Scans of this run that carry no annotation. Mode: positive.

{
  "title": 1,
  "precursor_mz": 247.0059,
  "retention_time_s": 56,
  "peaks": [[159.0069, 999], [143.0117, 500], [186.9279, 449], [187.0008, 433], [168.9910, 272], [143.9842, 245], [153.8930, 234], [171.9045, 217], [125.0007, 182], [140.9969, 120], [90.9018, 111], [168.9186, 104], [108.9146, 99], [189.9174, 94]]
}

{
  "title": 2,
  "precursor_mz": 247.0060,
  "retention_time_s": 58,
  "peaks": [[159.0069, 999], [187.0009, 812], [186.9286, 458], [143.9826, 437], [168.9912, 419], [143.0116, 395], [171.9061, 329], [153.8936, 239], [125.0006, 196], [140.9971, 171], [168.9198, 171], [157.0153, 113], [90.9017, 100], [127.9851, 86]]
}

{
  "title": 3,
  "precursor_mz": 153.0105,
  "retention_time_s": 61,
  "peaks": [[97.0080, 999], [101.0130, 322], [140.9804, 224], [78.9965, 218], [108.9884, 189], [104.9947, 173], [141.0176, 173], [110.0170, 173], [123.0083, 158], [90.9800, 108], [106.9714, 94], [141.9885, 92], [79.0219, 90], [139.0003, 79]]
}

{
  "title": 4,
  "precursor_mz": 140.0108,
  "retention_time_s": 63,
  "peaks": [[97.0066, 999], [99.0040, 601], [124.9642, 415], [78.9965, 296], [88.9938, 233], [81.0009, 227], [125.9730, 224], [79.0149, 178], [97.9939, 124], [123.9947, 104], [119.0122, 87], [108.9985, 86], [110.0080, 85], [126.9630, 71]]
}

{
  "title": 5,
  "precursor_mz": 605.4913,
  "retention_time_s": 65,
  "peaks": [[170.9579, 999], [545.4874, 562], [152.9466, 448], [155.9351, 235], [247.9343, 134], [188.9672, 125], [575.4880, 121], [137.9238, 109], [173.9440, 100], [566.4751, 84], [150.9523, 80], [321.9288, 77], [565.9660, 76], [545.9936, 70]]
}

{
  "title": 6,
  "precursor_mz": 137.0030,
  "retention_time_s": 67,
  "peaks": [[95.0085, 999], [95.9985, 645], [86.9930, 511], [104.0146, 469], [77.9881, 250], [97.0000, 245], [116.0042, 135], [86.0018, 126], [76.9956, 103], [125.0113, 99], [73.9800, 84], [78.9945, 67], [90.9501, 66], [87.0981, 64]]
}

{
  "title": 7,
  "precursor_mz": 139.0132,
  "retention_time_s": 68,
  "peaks": [[97.0065, 999], [78.9956, 492], [122.9691, 299], [88.9900, 74], [109.0138, 69], [104.9586, 44], [118.0169, 43], [123.9800, 38], [90.9802, 34], [118.9845, 34], [87.9735, 33], [115.0129, 32], [100.9950, 32], [86.9915, 31]]
}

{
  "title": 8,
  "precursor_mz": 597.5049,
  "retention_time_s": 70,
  "peaks": [[528.4973, 999], [498.4927, 255], [519.4970, 198], [507.5004, 158], [529.0054, 155], [537.4942, 151], [451.4890, 100], [472.4878, 76], [545.9564, 70], [172.9992, 67], [154.9810, 64], [530.4958, 61], [254.9725, 58], [321.9387, 57]]
}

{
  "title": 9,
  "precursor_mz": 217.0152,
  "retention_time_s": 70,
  "peaks": [[157.0110, 999], [97.0068, 539], [141.9883, 354], [139.0005, 280], [95.0075, 209], [174.9871, 206], [117.0061, 166], [96.0068, 135], [120.9871, 122], [78.9958, 116], [108.9923, 110], [123.9723, 102], [87.9562, 76], [99.0004, 71]]
}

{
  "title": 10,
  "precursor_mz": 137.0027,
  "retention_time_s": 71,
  "peaks": [[86.9934, 999], [95.0097, 836], [95.9995, 484], [104.0139, 179], [97.0060, 164], [116.0067, 132], [86.0002, 77], [76.9984, 69], [87.9290, 66], [102.9533, 64], [105.0081, 59], [84.9042, 54], [125.0124, 50], [78.9998, 50]]
}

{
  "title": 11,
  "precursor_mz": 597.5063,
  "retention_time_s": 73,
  "peaks": [[528.4928, 999], [519.4925, 218], [529.0044, 139], [537.4994, 84], [154.9898, 76], [395.4852, 68], [565.9734, 63], [247.9363, 57], [170.9595, 53], [136.9738, 48], [172.9950, 40], [413.9038, 37], [540.0260, 33], [507.4918, 33]]
}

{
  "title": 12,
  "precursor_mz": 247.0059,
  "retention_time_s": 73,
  "peaks": [[159.0068, 999], [187.0033, 803], [186.9281, 525], [143.9836, 448], [171.9062, 336], [168.9922, 332], [143.0130, 306], [153.8928, 256], [90.9028, 205], [140.9966, 205], [125.0026, 178], [168.9179, 133], [189.9160, 110], [97.0077, 106]]
}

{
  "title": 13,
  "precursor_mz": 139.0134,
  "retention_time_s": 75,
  "peaks": [[97.0073, 999], [88.9924, 170], [109.0141, 147], [79.0183, 141], [78.9973, 136], [90.9782, 126], [120.9928, 108], [124.9683, 94], [108.9954, 78], [127.0115, 66], [97.9970, 65], [96.0073, 65], [122.9711, 46], [95.0081, 45]]
}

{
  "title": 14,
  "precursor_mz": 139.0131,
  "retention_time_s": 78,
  "peaks": [[97.0077, 999], [78.9966, 330], [109.0113, 158], [88.9914, 111], [123.0016, 75], [96.0081, 72], [79.0218, 69], [97.9866, 56], [106.0161, 49], [118.0185, 49], [122.9723, 48], [99.0013, 40], [108.9898, 40], [115.0133, 40]]
}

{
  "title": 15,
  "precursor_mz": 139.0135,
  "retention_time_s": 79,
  "peaks": [[97.0071, 999], [78.9958, 197], [79.0207, 108], [122.9666, 104], [88.9941, 100], [104.9630, 55], [99.0044, 46], [90.9792, 43], [108.9944, 36], [116.9982, 34], [107.9983, 29], [127.9583, 29], [87.9923, 27], [118.9951, 27]]
}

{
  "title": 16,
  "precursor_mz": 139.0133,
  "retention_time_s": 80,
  "peaks": [[97.0068, 999], [78.9977, 417], [79.0219, 161], [122.9703, 104], [105.9661, 95], [104.9578, 87], [99.0023, 78], [118.9859, 73], [109.9970, 73], [78.0209, 55], [76.9758, 49], [97.9933, 46], [122.9538, 43], [94.9837, 40]]
}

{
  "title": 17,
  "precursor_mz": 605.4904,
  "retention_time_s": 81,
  "peaks": [[170.9582, 999], [545.4915, 899], [152.9469, 637], [155.9343, 309], [575.4911, 239], [188.9688, 232], [545.9851, 225], [565.9669, 128], [137.9226, 113], [168.9626, 107], [247.9319, 98], [173.9427, 75], [150.9514, 74], [546.4885, 74]]
}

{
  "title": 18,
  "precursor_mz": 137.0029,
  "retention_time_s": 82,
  "peaks": [[95.0094, 999], [86.9932, 678], [95.9981, 651], [104.0130, 527], [86.0034, 365], [77.9877, 234], [99.0035, 107], [100.9805, 85], [97.0049, 61], [125.9561, 57], [80.0052, 56], [76.9992, 52], [88.0109, 51], [117.9985, 48]]
}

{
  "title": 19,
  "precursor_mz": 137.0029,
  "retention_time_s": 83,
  "peaks": [[95.0087, 999], [95.9987, 714], [86.9926, 613], [86.0053, 208], [104.0131, 206], [77.9880, 156], [116.0080, 151], [99.0039, 92], [117.0093, 58], [105.0178, 54], [105.0029, 48], [106.9994, 42], [96.9999, 41], [117.0423, 41]]
}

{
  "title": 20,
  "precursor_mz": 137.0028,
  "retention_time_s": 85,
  "peaks": [[95.0085, 999], [95.9981, 691], [86.9940, 506], [104.0136, 337], [86.0041, 215], [116.0069, 178], [77.9875, 162], [95.9807, 157], [97.0043, 149], [87.9984, 96], [125.0111, 82], [120.0038, 75], [73.9698, 59], [92.8775, 59]]
}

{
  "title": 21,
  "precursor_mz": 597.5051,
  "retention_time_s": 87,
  "peaks": [[528.4973, 999], [528.9946, 200], [565.9600, 158], [170.9553, 133], [529.4963, 116], [519.4949, 106], [545.9835, 83], [442.9853, 70], [537.5071, 65], [498.4907, 58], [150.9663, 55], [451.4962, 49], [136.9707, 44], [454.9329, 42]]
}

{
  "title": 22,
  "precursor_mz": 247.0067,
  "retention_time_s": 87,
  "peaks": [[159.0073, 999], [187.0021, 717], [143.0120, 613], [153.8943, 430], [186.9257, 393], [168.9906, 378], [143.9840, 348], [171.9061, 346], [125.0025, 271], [140.9988, 253], [108.9145, 120], [92.9006, 95], [166.9957, 93], [168.9197, 90]]
}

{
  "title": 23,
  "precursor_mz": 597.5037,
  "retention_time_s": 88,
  "peaks": [[528.4962, 999], [519.4962, 383], [528.9957, 199], [136.9719, 147], [451.4879, 144], [507.5003, 117], [545.9517, 116], [172.9986, 99], [545.4920, 97], [498.4894, 96], [154.9841, 93], [320.9220, 90], [566.9487, 76], [536.4844, 72]]
}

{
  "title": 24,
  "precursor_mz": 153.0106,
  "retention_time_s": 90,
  "peaks": [[97.0064, 999], [78.9974, 609], [141.0164, 494], [88.9921, 315], [110.0163, 307], [79.0223, 265], [108.9902, 242], [101.0128, 173], [104.9922, 154], [140.9793, 139], [123.0094, 111], [132.9537, 85], [139.0060, 84], [120.9867, 81]]
}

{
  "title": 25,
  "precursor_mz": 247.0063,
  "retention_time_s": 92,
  "peaks": [[187.0023, 999], [159.0063, 829], [143.0131, 496], [186.9291, 495], [125.0013, 345], [143.9838, 339], [168.9178, 307], [140.9964, 242], [171.9034, 236], [168.9929, 213], [153.8921, 144], [127.9909, 115], [108.9100, 106], [90.9048, 87]]
}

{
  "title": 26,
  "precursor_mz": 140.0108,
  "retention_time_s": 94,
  "peaks": [[97.0062, 999], [124.9650, 496], [99.0045, 281], [100.9951, 274], [76.9639, 241], [78.9950, 221], [80.9879, 213], [88.9910, 175], [117.9970, 134], [115.0134, 110], [90.9832, 109], [109.9764, 96], [122.9748, 95], [125.0005, 92]]
}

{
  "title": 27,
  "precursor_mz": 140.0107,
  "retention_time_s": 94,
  "peaks": [[97.0062, 999], [99.0028, 347], [119.0138, 227], [124.9637, 144], [117.0127, 138], [105.9678, 109], [78.9790, 94], [88.9775, 93], [118.9934, 79], [111.0035, 75], [108.9967, 70], [123.9908, 68], [129.8935, 63], [94.0618, 63]]
}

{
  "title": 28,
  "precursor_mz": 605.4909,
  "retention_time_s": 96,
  "peaks": [[545.4897, 999], [170.9568, 955], [152.9471, 470], [188.9685, 237], [545.9908, 213], [247.9324, 167], [575.4898, 158], [155.9347, 141], [546.4892, 109], [565.9738, 108], [527.4835, 81], [566.4913, 78], [173.9434, 71], [175.9895, 71]]
}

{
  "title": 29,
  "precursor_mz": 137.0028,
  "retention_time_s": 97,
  "peaks": [[95.0093, 999], [104.0133, 657], [86.9921, 646], [95.9992, 543], [86.0018, 373], [116.0061, 250], [125.0105, 171], [77.9878, 138], [76.9997, 118], [99.0038, 112], [100.9827, 64], [87.9967, 56], [107.9912, 49], [97.0002, 48]]
}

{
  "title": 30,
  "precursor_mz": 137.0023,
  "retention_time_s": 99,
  "peaks": [[95.9977, 999], [86.9919, 631], [95.0090, 554], [77.9868, 351], [104.0129, 280], [116.0066, 190], [86.0034, 175], [76.9974, 106], [87.9978, 105], [85.9708, 75], [114.0194, 73], [82.0281, 67], [96.9969, 55], [102.0012, 54]]
}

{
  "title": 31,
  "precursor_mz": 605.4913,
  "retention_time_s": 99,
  "peaks": [[170.9585, 999], [545.4893, 688], [152.9475, 514], [155.9346, 224], [545.9835, 180], [575.4913, 159], [171.9613, 96], [150.9520, 92], [172.9544, 83], [188.9705, 78], [546.4806, 72], [168.9621, 68], [536.4785, 65], [489.4774, 61]]
}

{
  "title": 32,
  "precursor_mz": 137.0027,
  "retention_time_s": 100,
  "peaks": [[95.9987, 999], [95.0080, 987], [86.9928, 784], [104.0150, 520], [77.9867, 462], [86.0030, 264], [97.0018, 189], [94.0676, 129], [88.0019, 121], [116.0055, 119], [71.0050, 83], [106.9967, 81], [104.9998, 80], [103.9969, 78]]
}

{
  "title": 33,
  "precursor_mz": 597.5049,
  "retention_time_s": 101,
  "peaks": [[528.4983, 999], [519.4918, 326], [528.9956, 225], [537.5036, 151], [519.9857, 80], [451.4924, 74], [498.4944, 69], [395.4852, 65], [529.4915, 53], [154.9886, 51], [463.4820, 50], [442.4907, 50], [508.0062, 48], [565.9525, 48]]
}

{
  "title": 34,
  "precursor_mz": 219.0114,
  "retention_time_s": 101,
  "peaks": [[159.0076, 999], [143.9836, 741], [140.9975, 362], [201.0672, 205], [107.9618, 181], [97.0077, 177], [99.0055, 161], [158.9514, 141], [219.0102, 131], [160.9976, 120], [125.9710, 106], [153.9311, 103], [89.0453, 101], [90.9481, 93]]
}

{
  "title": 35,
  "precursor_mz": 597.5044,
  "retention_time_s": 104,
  "peaks": [[528.4992, 999], [519.4966, 251], [529.0024, 195], [507.5024, 144], [529.4999, 115], [498.4973, 113], [537.4973, 101], [565.9703, 96], [451.4897, 96], [395.4759, 72], [537.9965, 71], [498.9991, 67], [545.9517, 64], [170.9570, 58]]
}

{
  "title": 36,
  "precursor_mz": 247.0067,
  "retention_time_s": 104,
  "peaks": [[159.0063, 999], [187.0017, 883], [143.0137, 630], [186.9281, 575], [168.9922, 518], [171.9030, 496], [143.9815, 374], [140.9956, 279], [168.9192, 278], [153.8938, 188], [90.9028, 179], [125.0040, 138], [124.0876, 132], [189.9151, 129]]
}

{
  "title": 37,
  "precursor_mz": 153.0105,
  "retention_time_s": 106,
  "peaks": [[97.0081, 999], [78.9971, 641], [140.9784, 590], [141.0153, 476], [101.0132, 354], [123.0095, 302], [110.0192, 261], [122.9716, 241], [115.0189, 198], [79.0194, 190], [104.9929, 161], [88.9936, 153], [123.9764, 151], [118.0182, 116]]
}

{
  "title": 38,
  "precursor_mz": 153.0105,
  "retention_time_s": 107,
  "peaks": [[97.0074, 999], [78.9963, 557], [123.0074, 314], [110.0180, 293], [141.0183, 254], [104.9952, 249], [122.9680, 212], [140.9767, 202], [101.0157, 192], [109.0108, 176], [79.0205, 144], [90.9783, 90], [139.0006, 87], [132.0144, 82]]
}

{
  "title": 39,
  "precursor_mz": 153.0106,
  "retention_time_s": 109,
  "peaks": [[97.0048, 999], [78.9969, 758], [140.9795, 712], [123.0073, 522], [101.0125, 375], [141.9901, 302], [104.9959, 279], [109.0104, 271], [139.0038, 216], [118.0180, 213], [88.9915, 203], [150.9620, 169], [100.9952, 165], [100.0023, 150]]
}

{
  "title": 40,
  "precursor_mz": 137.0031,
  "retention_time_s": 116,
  "peaks": [[86.9935, 999], [95.0088, 991], [95.9980, 816], [104.0138, 561], [86.0030, 261], [77.9881, 254], [116.0062, 193], [97.0059, 146], [77.0008, 137], [87.9981, 95], [121.9879, 54], [106.0030, 49], [99.9932, 46], [88.0625, 45]]
}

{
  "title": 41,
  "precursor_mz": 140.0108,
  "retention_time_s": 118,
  "peaks": [[97.0072, 999], [99.0021, 848], [78.9978, 564], [110.0098, 332], [124.9641, 291], [118.0162, 242], [134.9720, 230], [79.0184, 198], [110.9888, 145], [100.9942, 133], [92.9729, 119], [104.9586, 118], [113.0142, 110], [106.9540, 91]]
}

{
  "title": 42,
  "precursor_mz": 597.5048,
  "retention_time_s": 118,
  "peaks": [[528.4958, 999], [519.4936, 297], [529.0006, 181], [136.9730, 118], [565.9658, 106], [520.4946, 93], [537.4997, 90], [154.9855, 85], [566.9470, 84], [453.9538, 84], [498.4980, 81], [451.4854, 72], [508.0066, 72], [442.4961, 63]]
}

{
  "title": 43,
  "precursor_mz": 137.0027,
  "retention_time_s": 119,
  "peaks": [[95.0092, 999], [95.9991, 759], [104.0138, 507], [86.0035, 438], [86.9918, 397], [77.9864, 148], [116.0050, 106], [76.9982, 105], [87.9902, 74], [97.0021, 73], [108.0081, 66], [87.9276, 56], [99.0071, 51], [73.9828, 45]]
}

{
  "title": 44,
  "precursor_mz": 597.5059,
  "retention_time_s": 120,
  "peaks": [[528.4971, 999], [519.4940, 274], [528.9947, 260], [154.9865, 118], [537.5015, 114], [498.4929, 105], [545.9584, 79], [321.9310, 77], [507.4953, 77], [519.9875, 75], [442.4757, 75], [565.9637, 72], [172.9988, 70], [519.4042, 69]]
}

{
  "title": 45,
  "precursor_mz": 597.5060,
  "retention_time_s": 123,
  "peaks": [[528.4985, 999], [519.4921, 338], [537.5059, 226], [528.9999, 191], [529.4973, 152], [545.9671, 129], [565.9665, 96], [507.5077, 94], [321.9311, 92], [451.4860, 90], [498.4904, 88], [442.4839, 84], [172.9977, 57], [216.9938, 56]]
}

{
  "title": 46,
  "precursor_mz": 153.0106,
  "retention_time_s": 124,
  "peaks": [[97.0069, 999], [141.9887, 301], [78.9958, 293], [140.9803, 284], [110.0179, 253], [109.0096, 252], [141.0150, 195], [90.9794, 175], [118.0172, 165], [79.0211, 150], [101.0124, 149], [139.0023, 149], [104.9579, 121], [104.9975, 108]]
}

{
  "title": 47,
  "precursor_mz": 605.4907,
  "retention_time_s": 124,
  "peaks": [[545.4878, 999], [170.9575, 777], [188.9677, 310], [152.9488, 224], [545.9933, 213], [247.9325, 157], [565.9629, 137], [137.9245, 129], [155.9356, 111], [321.9240, 86], [536.4877, 75], [566.4898, 70], [144.9884, 68], [154.9441, 68]]
}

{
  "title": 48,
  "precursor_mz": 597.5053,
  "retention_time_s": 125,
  "peaks": [[528.5005, 999], [528.9964, 351], [519.4871, 332], [451.4937, 252], [154.9860, 148], [565.9659, 139], [537.5002, 123], [520.2362, 111], [507.5053, 110], [172.9940, 102], [395.4858, 92], [433.9433, 81], [529.5072, 68], [136.9741, 66]]
}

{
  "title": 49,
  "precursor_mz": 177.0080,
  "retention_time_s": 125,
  "peaks": [[95.0087, 999], [104.0136, 437], [96.0056, 312], [86.0035, 305], [116.0042, 167], [117.0028, 144], [105.0123, 140], [147.0054, 128], [86.9933, 124], [126.0076, 123], [97.0067, 110], [125.0118, 107], [108.9943, 55], [118.0002, 52]]
}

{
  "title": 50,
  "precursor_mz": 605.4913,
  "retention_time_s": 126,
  "peaks": [[170.9588, 999], [545.4874, 707], [152.9478, 508], [545.9875, 180], [173.9464, 156], [565.9745, 151], [188.9695, 145], [575.4851, 122], [155.9331, 121], [137.9235, 107], [247.9282, 88], [546.4825, 83], [566.9894, 77], [536.4807, 69]]
}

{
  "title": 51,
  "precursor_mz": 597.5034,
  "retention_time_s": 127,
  "peaks": [[528.5012, 999], [519.4923, 250], [537.5038, 244], [528.9937, 200], [565.9705, 131], [519.7259, 108], [442.4851, 91], [507.4912, 89], [154.9879, 76], [529.4963, 75], [247.9377, 72], [451.4838, 72], [136.9772, 70], [252.9910, 65]]
}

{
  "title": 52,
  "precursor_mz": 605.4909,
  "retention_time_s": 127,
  "peaks": [[170.9577, 999], [545.4854, 726], [152.9478, 526], [188.9683, 285], [137.9242, 204], [150.9512, 186], [545.9847, 172], [575.4870, 172], [155.9323, 134], [544.4911, 105], [546.4818, 104], [566.4836, 90], [171.9622, 74], [173.9436, 67]]
}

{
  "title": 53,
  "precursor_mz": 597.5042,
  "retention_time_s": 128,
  "peaks": [[528.4971, 999], [529.4984, 176], [529.0004, 158], [519.4873, 152], [136.9739, 132], [507.4973, 118], [519.9937, 95], [172.9946, 85], [537.4988, 68], [451.4917, 67], [521.1322, 56], [539.9933, 54], [154.9902, 53], [505.7159, 49]]
}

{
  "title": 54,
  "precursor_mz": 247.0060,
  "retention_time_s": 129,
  "peaks": [[187.0013, 999], [159.0067, 755], [186.9287, 641], [143.0115, 598], [171.9050, 519], [143.9844, 492], [153.8938, 409], [168.9175, 368], [140.9963, 298], [168.9929, 269], [90.9037, 229], [125.0006, 200], [108.9121, 152], [97.0068, 102]]
}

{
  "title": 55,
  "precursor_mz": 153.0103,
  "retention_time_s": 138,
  "peaks": [[97.0076, 999], [78.9972, 455], [140.9814, 399], [101.0121, 325], [141.0162, 295], [123.0087, 265], [79.0184, 198], [110.0177, 164], [104.9926, 128], [109.0138, 118], [141.9853, 113], [123.9793, 82], [118.0151, 82], [90.9808, 81]]
}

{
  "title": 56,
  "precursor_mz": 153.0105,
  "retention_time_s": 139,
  "peaks": [[97.0075, 999], [141.9882, 387], [78.9964, 278], [123.0078, 278], [140.9782, 188], [104.9960, 182], [110.0204, 180], [141.0162, 177], [109.0119, 169], [101.0137, 156], [118.0165, 152], [79.0227, 126], [108.9876, 116], [106.9723, 95]]
}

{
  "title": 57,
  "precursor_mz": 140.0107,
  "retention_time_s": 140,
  "peaks": [[97.0071, 999], [110.0090, 812], [124.9641, 487], [99.0030, 391], [88.9934, 219], [78.9858, 217], [101.9985, 213], [95.0491, 188], [125.0005, 176], [115.0152, 147], [105.9673, 110], [90.9854, 109], [108.9715, 101], [106.9527, 98]]
}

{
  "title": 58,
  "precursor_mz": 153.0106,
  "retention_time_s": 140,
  "peaks": [[97.0068, 999], [110.0181, 394], [141.0174, 292], [78.9960, 259], [123.0082, 247], [141.9858, 186], [104.9943, 160], [140.9790, 148], [101.0135, 145], [79.0225, 137], [122.9692, 121], [142.9941, 117], [109.0105, 111], [88.9901, 109]]
}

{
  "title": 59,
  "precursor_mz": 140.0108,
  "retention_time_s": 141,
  "peaks": [[97.0065, 999], [99.0027, 320], [78.9971, 315], [124.9660, 298], [125.9551, 285], [80.9918, 198], [90.9827, 176], [96.0011, 121], [95.0117, 116], [77.9879, 111], [79.0174, 101], [76.9644, 101], [93.9761, 99], [117.9996, 98]]
}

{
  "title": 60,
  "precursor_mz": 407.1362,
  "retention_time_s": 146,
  "peaks": [[343.1203, 999], [371.1157, 959], [158.0605, 380], [240.0771, 242], [147.0553, 242], [372.1180, 225], [130.0656, 214], [344.1218, 201], [214.0977, 198], [188.0817, 173], [156.0453, 167], [146.0593, 166], [174.0561, 150], [198.0643, 140]]
}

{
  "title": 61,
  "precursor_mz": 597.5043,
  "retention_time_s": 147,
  "peaks": [[528.4980, 999], [519.4896, 250], [154.9853, 245], [537.5042, 234], [529.0007, 161], [507.5025, 159], [565.9621, 137], [451.4996, 103], [170.9616, 99], [245.9321, 93], [498.4976, 81], [395.4804, 75], [453.9529, 66], [321.9259, 59]]
}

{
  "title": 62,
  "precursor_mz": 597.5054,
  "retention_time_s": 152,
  "peaks": [[528.4959, 999], [519.4929, 309], [528.9939, 163], [507.5038, 148], [537.5044, 142], [565.9614, 96], [520.0009, 69], [451.5065, 67], [172.9970, 61], [537.9979, 60], [498.4980, 59], [256.9702, 55], [545.4888, 43], [152.9462, 42]]
}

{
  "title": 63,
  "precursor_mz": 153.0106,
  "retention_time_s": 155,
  "peaks": [[97.0073, 999], [123.0085, 470], [118.0172, 339], [140.9806, 320], [110.0184, 318], [78.9960, 299], [141.0140, 286], [141.9881, 224], [104.9603, 181], [79.0209, 163], [109.0122, 122], [104.9954, 118], [101.0143, 117], [122.9692, 115]]
}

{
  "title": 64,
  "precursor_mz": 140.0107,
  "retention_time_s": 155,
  "peaks": [[99.0033, 999], [97.0075, 488], [78.9951, 440], [119.0165, 340], [124.9619, 252], [122.9705, 179], [101.9985, 169], [110.0098, 161], [70.9979, 147], [109.0084, 146], [93.9797, 132], [120.0174, 118], [124.9977, 109], [90.9874, 104]]
}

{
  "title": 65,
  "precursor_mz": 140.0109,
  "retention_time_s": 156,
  "peaks": [[99.0030, 999], [97.0077, 980], [124.9627, 307], [78.9977, 247], [88.9906, 210], [108.9704, 179], [80.9896, 160], [123.9772, 158], [140.0126, 153], [80.9771, 130], [120.9941, 122], [110.0100, 108], [79.0180, 105], [126.9897, 97]]
}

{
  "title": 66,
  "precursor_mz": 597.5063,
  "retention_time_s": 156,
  "peaks": [[528.4974, 999], [519.4882, 259], [528.9968, 249], [154.9869, 117], [529.4967, 107], [507.4907, 95], [565.9558, 94], [537.5031, 87], [136.9746, 77], [451.4907, 65], [170.9668, 65], [247.9330, 64], [498.5006, 52], [404.4948, 46]]
}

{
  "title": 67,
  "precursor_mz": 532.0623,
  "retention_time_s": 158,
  "peaks": [[412.0555, 999], [285.0311, 470], [472.0609, 429], [301.0253, 401], [394.0457, 394], [247.0132, 382], [303.0408, 282], [321.9875, 221], [229.0018, 197], [267.0190, 173], [230.9810, 170], [376.0353, 163], [413.0565, 116], [158.0110, 109]]
}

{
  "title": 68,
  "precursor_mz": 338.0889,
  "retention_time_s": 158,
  "peaks": [[185.0458, 999], [177.0197, 705], [195.0303, 452], [149.0226, 400], [164.9820, 373], [167.0321, 302], [101.9504, 297], [182.9911, 255], [208.0276, 243], [234.0059, 219], [139.0003, 187], [99.0425, 168], [246.0437, 158], [237.0395, 151]]
}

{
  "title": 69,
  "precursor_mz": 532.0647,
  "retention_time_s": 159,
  "peaks": [[412.0565, 999], [285.0297, 393], [247.0144, 300], [472.0575, 295], [394.0414, 250], [267.0161, 177], [303.0436, 175], [229.0030, 162], [230.9844, 161], [249.0075, 158], [301.0222, 154], [233.0003, 109], [242.0372, 104], [239.0229, 94]]
}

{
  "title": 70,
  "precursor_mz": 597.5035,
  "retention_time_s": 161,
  "peaks": [[528.4977, 999], [519.4953, 231], [498.4951, 220], [528.9964, 213], [136.9761, 168], [537.5010, 149], [451.4940, 113], [247.9322, 110], [565.9559, 106], [154.9867, 94], [152.9501, 85], [529.5007, 77], [454.9450, 76], [442.4879, 63]]
}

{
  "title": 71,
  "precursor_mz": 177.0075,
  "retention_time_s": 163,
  "peaks": [[95.0092, 999], [104.0138, 510], [96.0056, 375], [116.0059, 254], [86.0032, 239], [117.0049, 193], [117.9997, 165], [86.9928, 156], [146.0075, 109], [125.0097, 108], [108.9955, 99], [76.9997, 76], [126.0080, 72], [105.0183, 67]]
}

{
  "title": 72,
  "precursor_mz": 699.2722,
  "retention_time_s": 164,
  "peaks": [[249.0626, 999], [240.0587, 934], [173.1336, 529], [141.0169, 522], [87.0424, 486], [625.1655, 456], [313.0939, 432], [170.9968, 413], [461.1074, 411], [660.2601, 355], [237.0349, 351], [187.1493, 348], [539.1220, 342], [152.9890, 327]]
}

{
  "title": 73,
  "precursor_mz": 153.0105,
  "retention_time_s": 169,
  "peaks": [[97.0076, 999], [141.0169, 415], [141.9865, 263], [101.0099, 254], [123.0071, 243], [78.9980, 152], [115.0157, 143], [140.9801, 140], [106.9754, 134], [109.0129, 132], [79.0190, 125], [124.0014, 121], [132.1617, 110], [118.0193, 103]]
}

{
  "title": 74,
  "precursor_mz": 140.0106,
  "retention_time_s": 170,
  "peaks": [[97.0062, 999], [99.0015, 673], [78.9944, 549], [124.9604, 445], [103.8572, 224], [101.0035, 170], [125.9729, 144], [88.9926, 134], [126.9804, 132], [101.9929, 125], [80.9922, 123], [125.0011, 115], [88.9697, 109], [118.9829, 107]]
}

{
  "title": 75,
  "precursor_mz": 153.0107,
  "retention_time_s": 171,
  "peaks": [[97.0072, 999], [140.9805, 332], [78.9963, 272], [123.0071, 268], [118.0150, 169], [141.9874, 161], [141.0172, 153], [108.9906, 136], [88.9931, 103], [74.9282, 84], [104.9924, 75], [90.9782, 68], [125.9524, 64], [122.9710, 56]]
}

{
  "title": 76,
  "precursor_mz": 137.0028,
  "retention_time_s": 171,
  "peaks": [[95.9985, 999], [104.0135, 922], [86.9930, 871], [95.0078, 660], [86.0027, 464], [77.9885, 260], [116.0058, 199], [78.0137, 94], [87.9302, 93], [76.9972, 88], [99.0046, 78], [94.9833, 63], [97.0037, 58], [117.0032, 55]]
}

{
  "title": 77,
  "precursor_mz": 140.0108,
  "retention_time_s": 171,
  "peaks": [[97.0071, 999], [99.0030, 903], [88.9906, 259], [124.9666, 248], [124.9993, 165], [107.9701, 140], [101.9927, 114], [115.0186, 111], [136.9605, 108], [104.9575, 107], [89.9922, 105], [110.0063, 100], [92.9897, 99], [97.9967, 90]]
}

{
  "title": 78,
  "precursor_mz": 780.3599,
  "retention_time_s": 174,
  "peaks": [[240.0772, 999], [426.1577, 529], [444.1681, 329], [228.0782, 210], [199.0874, 143], [199.0515, 142], [241.0804, 128], [229.0959, 119], [257.0932, 108], [427.1597, 107], [445.1724, 103], [188.0826, 102], [183.0913, 80], [171.0909, 74]]
}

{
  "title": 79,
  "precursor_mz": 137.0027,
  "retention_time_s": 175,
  "peaks": [[95.0087, 999], [95.9984, 803], [86.9928, 802], [104.0141, 606], [116.0053, 362], [86.0016, 260], [77.9863, 216], [87.9948, 117], [78.9948, 87], [107.0010, 78], [76.9981, 61], [90.0025, 60], [80.0153, 43], [91.0673, 37]]
}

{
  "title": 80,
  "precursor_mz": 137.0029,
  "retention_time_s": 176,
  "peaks": [[95.0089, 999], [95.9974, 820], [86.9937, 577], [104.0143, 433], [86.0047, 290], [125.0111, 224], [116.0048, 203], [77.9885, 146], [69.9870, 49], [87.9306, 45], [90.9463, 42], [76.9972, 36], [88.0008, 35], [70.9804, 35]]
}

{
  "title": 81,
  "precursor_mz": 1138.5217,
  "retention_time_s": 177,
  "peaks": [[240.0773, 999], [444.1663, 856], [426.1582, 408], [445.1718, 208], [199.0876, 189], [228.0771, 185], [257.0915, 121], [241.0806, 114], [229.0935, 100], [427.1593, 90], [188.0837, 75], [199.0481, 56], [171.0916, 53], [183.0900, 53]]
}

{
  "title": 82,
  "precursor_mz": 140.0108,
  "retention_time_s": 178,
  "peaks": [[97.0077, 999], [99.0036, 614], [93.9800, 226], [124.9642, 218], [78.9973, 184], [80.9915, 174], [106.9553, 148], [134.9599, 140], [110.0082, 89], [101.9968, 87], [125.9649, 87], [108.9998, 85], [120.9779, 80], [88.9911, 75]]
}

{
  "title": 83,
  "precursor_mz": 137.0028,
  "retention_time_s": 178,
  "peaks": [[95.0092, 999], [86.9927, 900], [95.9983, 801], [104.0145, 508], [86.0027, 190], [116.0071, 162], [77.9881, 130], [97.0050, 57], [108.0106, 56], [104.9956, 53], [118.9461, 49], [80.0138, 49], [86.0309, 48], [86.8648, 40]]
}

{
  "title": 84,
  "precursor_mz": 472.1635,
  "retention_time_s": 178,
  "peaks": [[171.0919, 999], [472.1618, 496], [199.0851, 311], [228.0770, 273], [227.0838, 254], [416.1795, 199], [240.0802, 147], [183.0947, 118], [171.0592, 111], [444.1699, 110], [154.0662, 98], [172.0963, 77], [200.0872, 77], [212.0811, 68]]
}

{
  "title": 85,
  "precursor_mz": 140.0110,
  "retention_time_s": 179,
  "peaks": [[97.0065, 999], [99.0038, 976], [124.9633, 313], [117.0120, 220], [78.9938, 147], [106.0129, 142], [88.9916, 139], [75.9442, 118], [110.0001, 114], [125.9741, 106], [122.9830, 98], [101.9926, 89], [80.0198, 86], [109.9670, 86]]
}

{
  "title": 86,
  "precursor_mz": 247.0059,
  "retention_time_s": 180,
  "peaks": [[186.9289, 999], [159.0069, 925], [187.0020, 890], [171.9050, 657], [143.0122, 563], [153.8934, 489], [143.9836, 476], [168.9162, 459], [168.9916, 424], [189.9141, 242], [140.9948, 234], [90.9022, 219], [125.0004, 198], [189.8889, 89]]
}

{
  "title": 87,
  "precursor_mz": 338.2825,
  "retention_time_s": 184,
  "peaks": [[338.2821, 999], [226.1553, 356], [142.0852, 108], [125.1068, 96], [166.1347, 96], [116.0681, 90], [154.1351, 71], [227.1579, 46], [101.9490, 37], [137.9692, 32], [70.0630, 27], [97.0774, 22], [74.0590, 21], [197.1296, 21]]
}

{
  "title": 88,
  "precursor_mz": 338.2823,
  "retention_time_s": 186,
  "peaks": [[338.2817, 999], [226.1547, 264], [101.9502, 108], [142.0874, 85], [166.1336, 83], [137.9708, 67], [217.9829, 67], [116.0704, 46], [154.1322, 43], [197.9738, 41], [97.0760, 39], [152.1172, 38], [125.1054, 36], [123.0951, 35]]
}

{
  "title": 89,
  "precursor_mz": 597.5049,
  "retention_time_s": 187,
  "peaks": [[528.4988, 999], [528.9949, 317], [519.4916, 273], [154.9850, 225], [537.5024, 179], [451.4982, 129], [565.9631, 110], [175.9897, 101], [433.9402, 88], [442.4951, 73], [529.4953, 73], [247.9369, 72], [498.4970, 70], [519.9852, 62]]
}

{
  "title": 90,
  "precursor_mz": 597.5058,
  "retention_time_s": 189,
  "peaks": [[528.4985, 999], [529.0009, 346], [519.4919, 313], [154.9866, 147], [537.4983, 125], [451.4845, 122], [152.9433, 116], [498.4926, 107], [218.0280, 95], [507.5143, 95], [453.9506, 91], [136.9773, 91], [565.9693, 87], [545.9761, 80]]
}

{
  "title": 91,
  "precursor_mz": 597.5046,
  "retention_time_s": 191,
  "peaks": [[528.4969, 999], [528.9966, 393], [519.4952, 185], [537.5030, 141], [565.9559, 114], [442.4875, 95], [507.4980, 91], [566.9604, 83], [498.4997, 79], [172.9971, 77], [529.5036, 69], [545.9591, 68], [170.9553, 68], [519.7205, 63]]
}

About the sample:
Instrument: Maxis II HD Bruker q-TOF
This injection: run type: standard
Study: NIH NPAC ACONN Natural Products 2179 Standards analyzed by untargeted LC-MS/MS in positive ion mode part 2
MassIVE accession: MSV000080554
